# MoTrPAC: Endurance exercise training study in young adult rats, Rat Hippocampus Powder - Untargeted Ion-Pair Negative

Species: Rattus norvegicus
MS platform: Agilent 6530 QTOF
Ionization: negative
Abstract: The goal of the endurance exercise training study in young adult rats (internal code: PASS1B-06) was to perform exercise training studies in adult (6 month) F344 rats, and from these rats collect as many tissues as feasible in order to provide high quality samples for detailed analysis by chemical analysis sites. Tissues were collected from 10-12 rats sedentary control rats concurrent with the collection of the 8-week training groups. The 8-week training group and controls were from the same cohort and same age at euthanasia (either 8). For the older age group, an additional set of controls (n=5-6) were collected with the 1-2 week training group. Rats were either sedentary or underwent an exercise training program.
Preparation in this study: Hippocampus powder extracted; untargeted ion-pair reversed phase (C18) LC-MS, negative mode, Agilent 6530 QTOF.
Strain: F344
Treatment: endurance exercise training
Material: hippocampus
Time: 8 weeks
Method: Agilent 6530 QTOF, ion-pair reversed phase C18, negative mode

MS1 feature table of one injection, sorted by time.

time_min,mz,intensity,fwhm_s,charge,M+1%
13.49,795.044,2.8e3,36,-,-
13.49,723.039,2.7e3,42,-,-
13.49,775.045,2.7e3,39,-,-
13.49,687.035,2.7e3,44,1,60
13.49,657.026,2.7e3,13,-,-
13.49,661.034,2.5e3,29,-,-
13.49,469.029,2.0e3,26,-,-
13.49,706.047,1.9e3,21,-,-
13.49,871.057,1.9e3,34,1,50
13.49,887.055,1.9e3,41,-,-
13.49,625.035,1.8e3,9,-,-
13.49,662.034,1.8e3,34,-,-
13.49,636.017,1.7e3,11,-,-
13.49,638.032,1.5e3,6,-,-
13.49,620.035,1.4e3,27,-,-
13.49,937.064,1.4e3,33,-,-
13.50,715.038,3.4e3,45,-,-
13.50,757.051,3.1e3,15,1,60
13.50,733.044,3.0e3,24,1,48
13.50,665.035,2.8e3,45,1,51
13.50,833.053,2.6e3,43,-,-
13.50,781.045,2.5e3,47,-,-
13.50,613.023,2.2e3,21,-,-
13.50,899.059,2.2e3,10,-,-
13.50,692.044,2.0e3,33,-,-
13.50,611.031,1.9e3,17,-,-
13.50,863.060,1.9e3,20,-,-
13.50,790.061,1.9e3,12,-,-
13.50,794.053,1.8e3,14,-,-
13.50,820.052,1.7e3,27,-,-
13.50,573.010,1.7e3,23,-,-
13.50,774.038,1.7e3,11,-,-
13.50,652.039,1.6e3,13,-,-
13.50,925.059,1.5e3,21,-,-
13.50,537.019,1.4e3,9,-,-
13.50,648.036,1.4e3,21,-,-
13.50,945.058,1.3e3,34,-,-
13.50,708.039,1.2e3,7,-,-
13.52,697.039,3.6e3,24,1,45
13.52,719.036,3.3e3,42,-,-
13.52,757.040,2.8e3,32,1,67
13.52,721.047,2.8e3,20,-,-
13.52,711.033,2.8e3,28,-,-
13.52,763.037,2.7e3,43,-,-
13.52,811.042,2.6e3,7,-,-
13.52,659.036,2.5e3,23,-,-
13.52,663.027,2.5e3,26,-,-
13.52,717.039,2.4e3,35,-,-
13.52,885.058,2.4e3,33,-,-
13.52,851.052,2.4e3,27,-,-
13.52,855.052,2.3e3,31,-,-
13.52,782.051,2.1e3,23,-,-
13.52,891.060,2.0e3,20,-,-
13.52,933.051,1.9e3,25,-,-
13.52,644.038,1.8e3,45,-,-
13.52,738.048,1.7e3,26,-,-
13.52,658.041,1.6e3,25,-,-
13.52,563.017,1.6e3,21,-,-
13.52,646.039,1.4e3,9,-,-
13.54,705.040,3.1e3,19,-,-
13.54,769.046,3.1e3,37,-,-
13.54,677.032,3.0e3,37,-,-
13.54,713.029,2.9e3,12,-,-
13.54,857.055,2.5e3,36,-,-
13.54,841.053,2.4e3,26,-,-
13.54,669.031,2.4e3,24,-,-
13.54,873.046,2.4e3,20,1,68
13.54,631.028,2.4e3,47,1,52
13.54,897.057,2.0e3,20,-,-
13.54,917.058,1.7e3,27,1,62
13.54,730.041,1.7e3,27,-,-
13.54,720.050,1.6e3,10,-,-
13.54,603.020,1.6e3,12,-,-
13.54,931.075,1.4e3,19,-,-
13.54,927.066,1.4e3,10,-,-
13.54,569.018,1.4e3,23,-,-
13.54,513.993,1.2e3,61,-,-
13.54,654.046,1.2e3,7,-,-
13.55,683.034,3.5e3,33,1,49
13.55,701.034,3.1e3,35,-,-
13.55,805.055,2.9e3,11,1,72
13.55,735.044,2.8e3,34,-,-
13.55,693.036,2.8e3,45,-,-
13.55,725.042,2.8e3,39,-,-
13.55,819.049,2.7e3,42,-,-
13.55,835.057,2.6e3,23,-,-
13.55,619.025,2.5e3,31,-,-
13.55,784.048,2.0e3,19,-,-
13.55,838.063,1.9e3,21,-,-
13.55,772.050,1.8e3,14,-,-
13.55,710.041,1.8e3,29,-,-
13.55,901.059,1.7e3,45,-,-
13.55,848.059,1.6e3,47,-,-
13.55,862.058,1.5e3,13,-,-
13.55,884.063,1.5e3,9,-,-
13.55,581.025,1.5e3,20,-,-
13.55,816.049,1.4e3,23,-,-
13.55,416.276,1.2e3,6,-,-
13.55,955.067,1.1e3,14,-,-
13.57,777.037,3.0e3,44,-,-
